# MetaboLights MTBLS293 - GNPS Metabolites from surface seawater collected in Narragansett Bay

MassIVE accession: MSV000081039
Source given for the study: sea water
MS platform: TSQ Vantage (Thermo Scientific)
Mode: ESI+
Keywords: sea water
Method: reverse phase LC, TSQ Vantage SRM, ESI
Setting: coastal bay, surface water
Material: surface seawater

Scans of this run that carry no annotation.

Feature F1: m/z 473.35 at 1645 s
<mz_array>135.1180 295.2109 311.3181 391.3055 392.4411 413.3135 430.4370 431.1941 454.3610 455.3487</mz_array>
<intensity_array>4 21 4 4 6 94 4 100 3 13</intensity_array>

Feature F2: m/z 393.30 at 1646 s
<mz_array>151.0896 176.9925 208.9507 221.8988 226.0852 245.3061 269.1947 270.0754 273.1464 277.2790 278.9880 281.1648 288.2671 315.3415 319.0786 325.2877 330.3408 334.3123 335.0331 347.2917 349.3393 361.0734 369.2336 375.3587 376.1960 376.6989</mz_array>
<intensity_array>5 5 3 3 9 7 3 4 4 3 5 100 6 3 6 18 6 5 5 17 6 7 12 23 5 3</intensity_array>

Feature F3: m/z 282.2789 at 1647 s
<mz_array>95.1217 135.1075 137.0539 153.9895 156.9249 163.0838 171.1189 213.1308 215.0969 223.1939 224.0265 237.1264 241.2347 241.8832 247.1184 248.2608 265.1250 266.2330</mz_array>
<intensity_array>8 8 5 3 3 5 6 12 4 3 3 6 6 13 16 71 23 100</intensity_array>

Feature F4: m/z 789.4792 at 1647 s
<mz_array>325.3358 418.2231 493.3333 509.4628 522.4086 523.8676 531.2355 532.3793 533.4041 534.2846 549.1360 551.0984 552.2749 562.4826 563.4294 564.3653 579.0269 580.4776 615.9911 639.2924 653.4041 662.4919 712.9358 729.3870 743.7612 751.8150 753.6595 759.7631 772.1957 772.8495</mz_array>
<intensity_array>9 4 12 7 7 4 5 8 17 4 5 15 6 6 26 100 21 18 4 6 15 6 10 8 10 4 4 8 21 4</intensity_array>

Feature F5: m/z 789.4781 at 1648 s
<mz_array>505.4679 531.5255 532.3249 533.1926 551.2532 561.4005 563.4581 579.2777 614.4237 669.2781 707.3585 729.5457 771.3824</mz_array>
<intensity_array>3 6 10 4 15 10 100 10 6 6 6 9 5</intensity_array>

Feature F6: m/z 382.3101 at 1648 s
<mz_array>159.0218 173.0493 300.1788 382.3132</mz_array>
<intensity_array>15 11 100 21</intensity_array>

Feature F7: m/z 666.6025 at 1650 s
<mz_array>227.0733 265.1924 378.9899 382.3442 389.0070 408.9834 411.2463 413.9526 439.3121 453.0540 489.5824 501.4080 511.3910 518.3353 527.1227 529.2300 530.7689 531.3416 538.8875 541.2872 547.2761 572.0332 579.9877 586.3707 590.0681 599.0859 599.6979 607.4376 608.2958 608.9561 614.3623 623.3906 636.2411 642.7225 648.5597 649.3248</mz_array>
<intensity_array>4 4 5 4 4 15 5 4 4 4 10 6 4 8 3 10 35 8 6 4 28 4 5 4 7 36 12 100 35 6 6 19 5 4 7 63</intensity_array>

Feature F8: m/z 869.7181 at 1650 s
<mz_array>318.9264 331.3270 431.1002 501.5907 559.2575 583.5266 613.2529 613.8663 681.3224 689.2393 693.3683 707.3402 709.5872 732.7468 733.3140 742.9537 748.3991 751.7600 753.6856 764.3489 800.5104 809.4591 811.4861 812.0309 823.3719 837.5626 839.2374 851.3876</mz_array>
<intensity_array>6 3 4 5 19 3 10 17 4 6 12 8 4 3 5 5 8 7 6 7 11 17 100 5 4 5 18 5</intensity_array>

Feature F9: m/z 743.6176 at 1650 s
<mz_array>221.0790 260.0125 260.9504 307.3416 393.1136 407.0332 430.5081 442.9552 459.2879 461.1989 463.6975 489.9214 497.0693 505.3858 551.6590 555.5448 565.1967 569.1685 573.2179 581.3116 607.6828 617.7639 636.7696 637.5176 647.5839 680.3956 683.3411 687.2017 697.0692 698.5641 700.5450 702.8394 715.2235 716.4033 725.3703 727.5718</mz_array>
<intensity_array>31 34 29 26 21 12 30 12 22 24 16 20 16 30 27 27 13 16 27 27 41 43 55 17 32 19 100 40 36 25 14 20 37 35 55 27</intensity_array>

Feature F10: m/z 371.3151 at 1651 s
<mz_array>128.8666 146.8373 193.1029 220.0414 227.0745 241.0299 259.0176 265.1114 290.0862 311.1231 312.9742 328.0164 329.0459 330.0065 344.3946 353.2349 354.0913 355.0244</mz_array>
<intensity_array>51 70 4 5 5 25 100 3 4 10 4 5 12 4 3 14 6 15</intensity_array>

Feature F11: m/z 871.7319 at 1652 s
<mz_array>282.9832 320.3063 321.3155 337.0953 437.1955 467.2194 520.0994 532.5029 559.5872 564.7968 569.0527 593.1590 613.3160 614.6285 615.4529 646.4573 667.3340 703.1331 704.2945 734.5711 767.2244 773.5685 775.5948 786.1975 789.5903 803.0438 811.3801 813.2667 825.0607 853.3101</mz_array>
<intensity_array>11 35 10 13 6 12 9 11 42 7 11 100 31 72 41 18 7 15 26 12 13 26 19 13 8 59 95 84 13 10</intensity_array>

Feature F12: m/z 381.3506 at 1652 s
<mz_array>135.0203 137.1271 145.1096 147.1543 149.1060 159.0022 161.1638 163.0455 173.2213 174.9318 176.9882 187.1643 189.2067 213.0923 215.2541 217.0881 221.1496 229.2474 231.2111 241.1009 243.0973 245.2394 255.0185 257.2560 263.1784 269.2540 271.1478 285.2277 297.3281 299.1522 300.2418 311.2976 313.1124 325.1263 363.2326 364.4065</mz_array>
<intensity_array>55 32 27 88 20 41 84 39 36 48 22 37 34 47 70 53 21 42 57 23 45 49 21 86 29 23 100 40 35 73 56 72 54 54 55 22</intensity_array>

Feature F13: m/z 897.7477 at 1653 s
<mz_array>319.1974 486.3359 613.4040 614.4782 639.4495 640.4798 641.3299 716.0990 760.6345 805.2333 837.5560 859.1805</mz_array>
<intensity_array>23 9 14 26 33 100 12 9 14 10 14 20</intensity_array>

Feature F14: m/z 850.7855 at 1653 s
<mz_array>314.3336 368.0865 435.3338 437.3980 505.2309 531.5835 550.4096 551.4227 552.7951 554.1523 568.3093 577.5324 677.6141 682.2800 711.1454 718.4014 727.9252 730.5209 762.2202 782.8846 790.4833 792.2039 814.5873 832.4594 833.2574</mz_array>
<intensity_array>4 8 3 5 5 4 3 29 7 5 4 100 4 7 11 4 3 18 6 5 57 4 3 10 3</intensity_array>

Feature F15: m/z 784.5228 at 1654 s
<mz_array>285.3503 313.3528 349.1586 451.4560 465.2012 465.7198 476.3765 486.2427 489.1751 511.2175 523.4948 527.5489 539.2216 553.1197 569.2623 583.2052 624.9934 638.3790 643.1189 647.4700 658.5088 660.3927 664.4293 699.1146 701.6996 702.2517 710.4897 723.0112 724.3816 738.3669 746.0544 747.5909 748.3553 766.0057 766.7046 767.2328</mz_array>
<intensity_array>22 22 5 7 13 8 4 5 8 57 100 12 46 4 5 6 4 11 6 11 5 8 6 12 6 8 8 6 6 13 6 13 13 4 11 15</intensity_array>

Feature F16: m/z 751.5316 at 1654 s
<mz_array>294.9915 441.2958 453.3331 467.1180 470.0604 471.3015 495.2553 496.2519 497.2589 498.2957 499.3192 563.4171 573.4448 586.6512 594.5190 604.2671 616.5755 633.3422 684.9095 691.2582 693.3693 710.1987 735.1172</mz_array>
<intensity_array>6 8 5 5 10 12 67 100 85 67 49 5 5 4 4 3 7 8 12 4 63 10 4</intensity_array>

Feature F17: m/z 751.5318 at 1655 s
<mz_array>469.3597 495.2668 497.2969 523.2453 691.4084</mz_array>
<intensity_array>4 100 50 3 8</intensity_array>

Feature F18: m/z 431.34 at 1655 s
<mz_array>226.8738 264.1655 294.8912 350.2064 362.7956 371.2684 375.2304 413.2785</mz_array>
<intensity_array>14 5 13 3 32 7 4 100</intensity_array>

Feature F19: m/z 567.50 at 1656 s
<mz_array>236.9461 239.2677 255.2097 257.2091 265.2497 284.9769 291.0787 293.3177 311.3232 313.2901 339.3835 362.7704 374.2665 389.1490 398.9511 400.2810 407.3342 416.3231 430.8740 431.8867 434.1276 463.3794 485.2061 486.3110 498.7755 499.4279 503.5556 518.4830 521.1052 522.0408 523.4294 525.2964 525.9210 538.4977 549.3256 550.2738</mz_array>
<intensity_array>12 6 7 13 5 6 7 6 34 20 6 12 6 8 7 6 14 5 100 20 7 8 10 12 26 7 5 5 12 5 12 7 12 7 80 11</intensity_array>

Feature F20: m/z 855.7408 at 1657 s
<mz_array>349.0567 481.1619 493.9329 501.4114 511.5031 535.0115 551.2064 555.1893 571.0563 577.3673 582.7851 587.4927 588.9949 598.4852 599.6280 600.6990 602.5710 615.8756 618.4532 629.5420 637.5054 643.7052 662.0031 667.4166 669.1853 691.1187 750.2956 753.6781 775.2281 784.1331 787.4196 795.4667 797.2975 811.5690 819.6157 837.4693</mz_array>
<intensity_array>8 7 12 6 10 7 4 21 8 15 4 5 7 6 100 6 7 12 5 17 14 14 7 5 6 5 10 15 10 4 5 36 12 20 9 10</intensity_array>

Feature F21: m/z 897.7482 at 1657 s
<mz_array>319.1218 320.2092 321.2113 322.3211 536.2698 599.4470 601.5385 612.1369 613.4095 614.5192 615.6276 616.4886 640.5600 641.5106 642.5851 720.3253 806.9067 829.8332 838.4332 880.9500</mz_array>
<intensity_array>23 6 17 3 4 11 8 5 34 11 38 6 16 100 9 5 4 3 5 4</intensity_array>

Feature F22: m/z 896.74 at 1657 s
<mz_array>319.2450 369.1677 470.4672 557.3224 591.3931 594.8641 599.5098 613.4516 624.7642 639.5319 692.0079 702.0582 714.1168 760.3896 776.3960 828.7442 836.4592 838.7148 878.5441</mz_array>
<intensity_array>52 5 5 5 4 4 14 65 7 100 5 3 3 4 5 9 36 6 15</intensity_array>

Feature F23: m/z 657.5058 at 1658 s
<mz_array>217.0237 238.0548 306.3588 319.2285 320.0924 339.4147 343.0138 352.9029 363.1631 365.1735 374.7212 375.3059 376.4500 377.3408 389.2560 398.9876 441.3252 447.3534 463.1237 486.5656 521.5861 522.4932 530.1183 531.4430 538.6208 539.3733 546.0610 589.9281 597.6119 599.0897 600.0703 603.7569 623.4978 639.6493 640.3524 641.3021</mz_array>
<intensity_array>4 4 8 100 30 3 4 4 4 5 9 35 8 4 6 4 5 7 5 5 12 3 4 3 7 8 4 5 7 18 7 6 4 3 29 8</intensity_array>

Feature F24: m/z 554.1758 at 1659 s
<mz_array>289.2623 301.2558 325.3416 344.7234 347.9768 350.3947 351.3458 355.3900 371.0185 378.2086 392.3144 393.2500 395.3351 396.3977 400.1682 407.2569 408.0839 432.4934 434.1683 441.1385 448.4249 468.8144 471.1883 472.3980 488.1846 493.2929 494.2544 507.4000 509.1832 510.0852 517.4074 526.2478 535.2820 536.4526 537.1959 544.4619</mz_array>
<intensity_array>7 7 7 10 6 9 6 14 27 8 6 18 6 7 6 10 6 8 10 6 6 6 13 9 6 60 20 13 17 9 7 6 100 56 12 6</intensity_array>

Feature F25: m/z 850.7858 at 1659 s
<mz_array>337.2229 467.6969 479.2102 542.9731 551.4527 552.3327 553.0648 577.0794 577.5972 578.4673 595.1875 715.9811 729.4307 731.3706 735.1561 745.6553 747.3072 791.2812 805.2461 834.0117</mz_array>
<intensity_array>6 6 10 3 4 4 3 4 19 30 5 3 4 16 4 4 5 100 5 3</intensity_array>

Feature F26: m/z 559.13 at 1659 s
<mz_array>212.0183 235.1587 260.0914 301.1603 327.1677 361.4207 371.4260 376.8871 389.2127 390.0960 398.3293 401.2329 404.3145 421.0840 422.8787 438.1815 443.1437 447.1820 453.2042 455.5060 463.5134 473.0450 477.2192 490.5469 491.4301 499.4946 502.6902 503.4699 516.0821 516.6632 526.3467 529.0859 539.7515 540.4509 541.2882 543.3371</mz_array>
<intensity_array>14 16 19 15 22 19 14 17 32 20 37 45 25 18 48 19 22 19 43 18 13 38 30 24 20 37 22 18 22 13 19 16 14 100 59 24</intensity_array>

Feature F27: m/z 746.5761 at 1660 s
<mz_array>311.1849 313.2103 335.3826 378.1334 392.4729 397.1573 407.4257 411.3926 417.8229 429.2208 449.2163 453.4934 459.0833 489.0882 492.4044 521.3310 549.3097 558.6003 567.4041 569.2507 573.5745 584.9677 588.6713 606.3294 617.8438 620.6871 669.3047 686.2863 697.1559 700.0334 700.5650 701.8074 705.0894 711.3092 727.9819 728.8127</mz_array>
<intensity_array>43 100 12 13 10 10 15 16 10 11 11 9 13 19 13 8 79 15 69 12 9 11 9 16 11 24 10 30 11 28 22 10 10 11 12 17</intensity_array>

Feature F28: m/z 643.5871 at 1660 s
<mz_array>280.7064 317.1227 331.2332 342.9388 384.4160 391.3758 410.4929 419.4839 427.8676 429.0811 433.1331 435.2279 446.8891 460.1283 463.1642 483.4464 506.7633 507.3299 508.4129 511.3770 514.7833 527.3317 527.9093 560.2324 562.2717 574.8130 579.0035 583.2041 584.4920 597.2402 598.4045 599.2465 599.8224 600.8933 625.1968 625.7778</mz_array>
<intensity_array>12 12 26 40 15 11 18 39 19 16 49 19 18 47 28 12 30 67 22 35 11 28 19 19 13 40 44 11 14 46 13 12 16 37 100 31</intensity_array>

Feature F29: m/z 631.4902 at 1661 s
<mz_array>311.1009 319.2309 343.2982 344.1581 375.2361 453.0804 463.0592 479.1262 494.8448 504.4968 511.3473 513.2493 517.2076 522.3850 525.3878 527.5121 530.5334 542.1428 549.5275 562.9244 563.5566 571.3654 585.2367 587.3718 595.2506 598.0646 613.4241 614.0419 614.9039</mz_array>
<intensity_array>6 100 20 4 78 4 4 7 7 5 5 10 6 3 10 6 7 3 8 8 5 26 9 8 4 3 8 8 5</intensity_array>

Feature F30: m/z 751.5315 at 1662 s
<mz_array>495.2915 496.2786 497.3349 498.2907 692.3607</mz_array>
<intensity_array>100 52 53 20 10</intensity_array>

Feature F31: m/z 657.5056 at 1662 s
<mz_array>292.0789 319.1936 375.3367 376.4243 485.4060 497.2028 513.3212 519.2979 523.9017 551.1021 588.9653 613.3500 624.8870 638.6414 639.2545 639.9453</mz_array>
<intensity_array>5 100 35 3 6 5 4 4 4 4 6 9 5 6 10 12</intensity_array>

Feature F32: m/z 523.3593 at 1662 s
<mz_array>210.9943 259.3159 267.0482 313.2706 315.2800 351.1186 355.1603 356.2790 377.3793 437.2343 442.3932 454.9715 457.1360 463.4163 476.9035 478.2998 481.3269 482.1924 504.2250 505.3564 506.3092 514.5613</mz_array>
<intensity_array>100 3 67 25 4 4 4 5 4 4 4 11 3 25 3 4 4 6 7 49 20 3</intensity_array>

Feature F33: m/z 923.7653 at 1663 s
<mz_array>319.2960 604.2708 625.4924 627.5640 639.5607 640.6427 641.4963 642.3163 859.8577 864.4384</mz_array>
<intensity_array>19 5 8 6 62 11 100 10 4 35</intensity_array>

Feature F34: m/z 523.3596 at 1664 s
<mz_array>211.0210 212.1462 267.0836 267.9400 283.0862 313.1658 314.2833 335.4032 346.3315 347.3008 405.2409 406.8926 410.9575 426.4847 437.1706 442.4089 443.6910 452.3987 456.1308 462.4289 464.2780 465.4119 480.0793 482.3183 483.1337 491.2585 505.3048 506.2541 507.4889 514.5223</mz_array>
<intensity_array>100 17 60 4 3 17 11 12 4 4 3 4 3 4 4 9 5 3 5 6 14 3 4 3 3 4 21 14 15 10</intensity_array>

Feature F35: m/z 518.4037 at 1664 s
<mz_array>227.2682 245.1781 250.2217 252.0602 304.3308 308.3394 313.1735 331.7820 334.2195 339.3283 351.3126 369.3848 373.4472 382.9462 392.4065 398.1114 400.3367 400.9184 403.3139 419.3520 427.3149 431.2347 437.7428 447.4469 458.3368 460.2077 473.3365 474.4438 483.0155 483.5514 487.1636 490.5483 491.4053 499.5006 500.5726 501.3281</mz_array>
<intensity_array>6 22 4 5 6 4 11 4 3 4 8 4 4 4 4 4 24 8 4 16 4 10 3 10 6 5 37 4 29 100 7 4 5 10 48 13</intensity_array>

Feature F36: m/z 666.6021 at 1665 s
<mz_array>207.1347 303.1344 307.2305 316.9658 329.3048 363.1864 370.2571 403.4126 462.9263 467.6857 484.4435 488.2223 494.4556 505.1996 506.3517 515.0356 530.6899 537.5654 547.3870 550.4183 561.6294 581.4210 584.3160 592.7963 606.3383 607.2875 610.2490 617.6036 625.1761 630.4564 631.2986 635.4667 639.4080 648.4524 649.0291 649.5842</mz_array>
<intensity_array>10 9 8 9 10 10 14 10 9 8 22 19 11 9 9 8 45 8 23 14 9 16 17 10 85 100 13 27 24 8 19 14 14 20 35 21</intensity_array>

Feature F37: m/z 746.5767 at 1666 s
<mz_array>212.1226 319.1990 395.3600 428.8336 433.2202 446.3330 449.3658 461.4551 469.6996 488.4488 491.4146 497.2855 521.2945 522.2427 529.6093 530.4073 549.4437 550.6168 559.5197 573.5757 617.7009 619.4161 621.3345 627.7092 647.0706 665.1235 672.9829 678.8629 685.3891 687.1124 687.7303 701.5364 703.0294 712.7083 727.6319 729.3951</mz_array>
<intensity_array>17 17 13 16 71 21 100 15 13 22 90 45 35 20 14 29 59 26 49 38 31 21 25 20 43 18 22 22 29 90 100 63 13 17 16 68</intensity_array>

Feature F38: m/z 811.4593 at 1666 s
<mz_array>555.1591 583.2800 639.4285 641.2774 751.6514 793.6585 811.4692</mz_array>
<intensity_array>47 100 3 3 12 4 93</intensity_array>

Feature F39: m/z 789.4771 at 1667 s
<mz_array>325.3520 353.1104 506.4239 533.5538 551.1987 552.3054 560.8300 562.4568 563.4666 564.5358 579.2546 580.3352 586.6661 615.6334 616.5795 689.5986 699.1708 729.6433 744.5776 751.9515 771.5319 772.1283 773.2629</mz_array>
<intensity_array>6 4 3 19 14 10 4 4 15 100 10 10 4 6 8 3 4 6 4 4 10 11 3</intensity_array>

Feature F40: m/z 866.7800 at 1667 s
<mz_array>259.9721 310.9936 438.1383 467.3896 526.8691 551.3719 611.4481 626.3192 634.4091 730.4272 746.4886 750.7034 764.1844 784.7504 798.4661 804.6414 806.4229 808.2553 819.7398 822.6401 828.2399 829.9938 830.5763 848.2502 849.4960</mz_array>
<intensity_array>13 3 6 6 4 9 7 6 14 14 23 3 8 11 9 8 100 7 10 6 5 10 4 57 3</intensity_array>
